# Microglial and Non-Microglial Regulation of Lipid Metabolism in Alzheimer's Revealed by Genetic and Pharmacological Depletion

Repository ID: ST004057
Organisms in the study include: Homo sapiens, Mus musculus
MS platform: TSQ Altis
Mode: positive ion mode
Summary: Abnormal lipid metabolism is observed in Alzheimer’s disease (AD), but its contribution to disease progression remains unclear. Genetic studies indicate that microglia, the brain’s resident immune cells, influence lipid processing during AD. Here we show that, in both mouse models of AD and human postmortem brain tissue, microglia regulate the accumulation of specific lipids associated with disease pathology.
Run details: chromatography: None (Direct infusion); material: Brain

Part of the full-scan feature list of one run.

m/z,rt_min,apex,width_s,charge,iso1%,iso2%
552.2,0.99,3.3e5,6,-,-,-
712.7,0.99,3.1e5,243,-,-,-
640.7,0.99,2.9e5,6,-,-,-
804.5,1.00,1.4e6,242,1,30,-
805.4,1.00,8.5e5,242,-,-,-
549.2,1.00,8.1e5,27,-,-,-
575.0,1.00,5.4e5,5,-,-,-
774.0,1.00,4.8e5,243,-,-,-
631.2,1.00,4.5e5,258,-,-,-
778.4,1.00,4.2e5,266,-,-,-
598.3,1.00,4.0e5,19,-,-,-
545.6,1.00,4.0e5,3,-,-,-
544.2,1.00,3.8e5,10,-,-,-
821.5,1.00,3.5e5,257,-,-,-
604.7,1.00,3.4e5,13,-,-,-
749.8,1.00,3.1e5,243,-,-,-
730.8,1.00,3.0e5,252,-,-,-
745.2,1.00,2.8e5,264,-,-,-
572.1,1.00,2.8e5,2,-,-,-
897.5,1.00,2.7e5,265,-,-,-
883.5,1.00,2.7e5,244,-,-,-
763.6,1.00,3.6e5,259,-,-,-
639.1,1.00,3.5e5,251,-,-,-
677.4,1.00,3.3e5,249,-,-,-
613.9,1.00,3.0e5,246,-,-,-
655.9,1.00,2.8e5,247,-,-,-
674.6,5.02,4.0e5,253,-,-,-
673.6,5.02,3.9e5,249,-,-,-
673.0,5.02,3.8e5,253,-,-,-
786.2,5.02,3.0e5,247,-,-,-
700.2,5.03,3.7e5,254,-,-,-
618.9,5.03,3.0e5,257,-,-,-
686.8,5.03,3.0e5,267,-,-,-
718.9,5.04,4.8e5,7,1,44,-
802.7,5.04,3.4e5,247,-,-,-
759.3,5.04,2.9e5,247,-,-,-
727.4,5.06,4.6e5,3,-,-,-
917.3,5.06,3.7e5,4,-,-,-
916.3,5.06,3.6e5,250,-,-,-
922.6,5.07,5.2e5,5,-,-,-
652.5,5.07,4.7e5,250,-,-,-
612.2,5.07,3.8e5,251,-,-,-
924.6,5.07,3.1e5,6,-,-,-
614.2,5.08,3.8e5,6,-,-,-
763.1,5.10,3.8e5,6,-,-,-
661.0,5.10,3.5e5,2,-,-,-
617.1,5.10,3.1e5,322,-,-,-
647.4,5.11,3.6e5,15,-,-,-
619.3,5.11,3.2e5,20,-,-,-
877.5,5.11,2.8e5,272,-,-,-
604.6,5.12,2.9e5,7,-,-,-
711.4,5.14,4.8e5,7,-,-,-
708.4,5.14,4.7e5,263,-,-,-
888.9,5.14,2.9e5,10,-,-,-
640.2,5.14,2.9e5,275,-,-,-
657.3,5.15,4.2e5,285,-,-,-
722.1,5.15,3.2e5,10,-,-,-
703.4,5.15,2.9e5,21,-,-,-
777.5,5.16,6.0e5,6,-,-,-
728.9,5.16,3.4e5,15,-,-,-
832.7,5.16,2.7e5,5,-,-,-
804.7,5.18,3.6e5,13,-,-,-
645.2,5.18,3.5e5,7,1,64,-
672.2,5.19,3.9e5,16,-,-,-
626.2,5.19,3.9e5,19,-,-,-
773.5,5.19,3.1e5,19,-,-,-
667.2,5.19,2.8e5,14,-,-,-
873.0,5.19,2.8e5,14,-,-,-
603.3,5.19,2.8e5,14,-,-,-
764.5,5.20,5.9e5,279,-,-,-
927.2,5.20,2.8e5,11,-,-,-
691.3,5.22,7.2e5,4,-,-,-
748.5,5.22,3.0e5,255,-,-,-
746.4,5.23,4.8e5,18,1,76,-
958.9,5.23,3.8e5,10,-,-,-
957.9,5.23,3.4e5,3,-,-,-
854.7,5.23,3.1e5,4,-,-,-
885.6,5.23,2.8e5,7,-,-,-
674.3,5.24,4.0e5,6,-,-,-
613.4,5.24,3.6e5,282,-,-,-
802.7,5.24,3.1e5,14,-,-,-
730.8,5.24,3.0e5,14,-,-,-
709.2,5.24,2.9e5,11,-,-,-
836.4,5.26,5.6e5,7,-,-,-
835.5,5.26,5.2e5,10,-,-,-
804.0,5.26,3.4e5,9,-,-,-
661.3,5.27,3.7e5,43,-,-,-
939.6,5.27,3.5e5,4,-,-,-
751.4,5.27,3.2e5,49,-,-,-
888.2,5.27,2.7e5,13,-,-,-
610.2,5.28,5.1e5,3,-,-,-
611.2,5.28,4.4e5,30,-,-,-
699.4,5.28,3.3e5,274,-,-,-
673.2,5.28,3.2e5,9,-,-,-
759.1,5.28,2.9e5,11,-,-,-
744.4,5.30,5.3e5,21,-,-,-
745.5,5.30,5.0e5,38,-,-,-
786.2,5.30,2.9e5,14,-,-,-
641.3,5.31,6.3e5,12,-,-,-
712.4,5.31,5.8e5,8,-,-,-
642.3,5.31,5.0e5,12,-,-,-
907.4,5.31,3.0e5,12,-,-,-
763.6,5.31,2.9e5,6,-,-,-
615.2,5.32,7.7e5,3,1,33,-
913.6,5.32,6.6e5,3,-,-,-
700.8,5.32,3.0e5,7,-,-,-
824.3,5.32,2.7e5,5,-,-,-
685.3,5.34,4.3e5,23,-,-,-
866.4,5.34,3.2e5,18,-,-,-
750.1,5.34,3.2e5,12,-,-,-
875.7,5.35,2.8e5,3,-,-,-
623.4,5.36,4.0e5,4,-,-,-
913.5,5.36,3.2e5,12,-,-,-
829.3,5.36,3.2e5,13,-,-,-
719.4,5.36,3.2e5,21,-,-,-
625.6,5.36,2.8e5,15,-,-,-
624.0,5.36,2.8e5,9,-,-,-
626.7,5.36,2.8e5,27,-,-,-
855.5,5.36,2.7e5,34,-,-,-
678.4,5.38,3.5e5,14,-,-,-
997.4,5.38,3.3e5,4,-,-,-
943.8,5.39,5.7e5,8,-,-,-
649.3,5.39,5.2e5,15,-,-,-
601.4,5.39,3.0e5,36,-,-,-
847.5,5.40,3.2e5,23,-,-,-
662.6,5.40,2.8e5,290,-,-,-
878.5,5.42,4.4e5,15,-,-,-
630.7,5.42,3.6e5,10,-,-,-
625.2,5.42,3.5e5,314,-,-,-
727.5,5.42,2.7e5,46,-,-,-
650.3,5.43,5.1e5,11,-,-,-
857.5,5.43,4.2e5,5,-,-,-
859.5,5.43,2.9e5,10,-,-,-
957.6,5.43,2.7e5,5,-,-,-
663.4,5.44,4.6e5,16,-,-,-
775.7,5.44,3.5e5,6,-,-,-
941.3,5.44,2.8e5,12,-,-,-
675.2,5.46,4.0e5,6,1,58,-
959.5,5.46,3.1e5,3,1,94,-
733.6,5.46,2.7e5,7,-,-,-
660.7,5.47,4.6e5,6,-,-,-
613.4,5.47,3.8e5,13,1,59,-
876.5,5.51,4.1e5,10,-,-,-
749.4,5.51,3.1e5,24,-,-,-
914.7,5.51,2.9e5,26,-,-,-
806.5,5.52,8.6e5,3,1,37,-
890.6,5.52,4.0e5,4,-,-,-
658.2,5.52,3.2e5,7,-,-,-
807.9,5.52,3.1e5,19,-,-,-
659.6,5.52,2.8e5,33,-,-,-
879.5,5.54,3.3e5,5,-,-,-
718.6,5.54,3.1e5,15,-,-,-
842.5,5.55,5.3e5,22,1,62,-
935.5,5.55,3.2e5,7,-,-,-
616.3,5.55,3.1e5,5,-,-,-
961.6,5.56,3.4e5,5,-,-,-
771.8,5.56,3.1e5,6,-,-,-
821.5,5.56,2.9e5,11,-,-,-
615.7,5.58,6.0e5,5,-,-,-
760.1,5.58,2.9e5,10,-,-,-
634.7,5.58,2.8e5,27,-,-,-
603.4,5.59,7.8e5,3,1,51,-
891.3,5.59,4.0e5,4,-,-,-
690.5,5.59,3.2e5,21,-,-,-
636.3,5.60,8.0e5,4,-,-,-
635.3,5.60,4.4e5,278,-,-,-
758.2,5.60,3.5e5,10,-,-,-
635.7,5.60,3.2e5,13,-,-,-
640.8,5.60,3.1e5,20,-,-,-
953.4,5.60,3.0e5,14,1,94,-
624.9,5.60,2.8e5,15,-,-,-
992.5,5.60,2.7e5,13,-,-,-
643.1,5.60,2.7e5,16,-,-,-
648.9,5.62,4.4e5,6,-,-,-
827.6,5.62,3.5e5,12,-,-,-
648.1,5.62,3.4e5,8,-,-,-
951.4,5.62,3.2e5,8,-,-,-
685.6,5.62,2.9e5,3,-,-,-
932.6,5.62,2.8e5,11,1,94,-
709.1,5.62,2.7e5,5,-,-,-
826.4,5.63,3.8e5,10,-,-,-
613.0,5.63,3.0e5,21,-,-,-
823.5,5.64,7.6e5,3,1,63,-
668.4,5.64,3.4e5,9,-,-,-
608.2,5.64,3.3e5,33,-,-,-
665.2,5.66,5.1e5,5,-,-,-
666.3,5.66,4.3e5,12,-,-,-
731.1,5.67,4.3e5,9,-,-,-
866.6,5.67,3.3e5,9,-,-,-
994.7,5.67,3.1e5,6,-,-,-
993.9,5.67,3.0e5,8,-,-,-
993.3,5.67,2.9e5,5,-,-,-
832.8,5.67,2.7e5,6,-,-,-
691.3,5.68,4.5e5,17,-,-,-
779.8,5.68,3.2e5,8,-,-,-
678.6,5.70,3.5e5,6,-,-,-
648.5,5.70,3.3e5,10,-,-,-
635.1,5.70,3.3e5,7,-,-,-
753.5,5.71,8.4e5,3,-,-,-
639.2,5.71,5.0e5,6,-,-,-
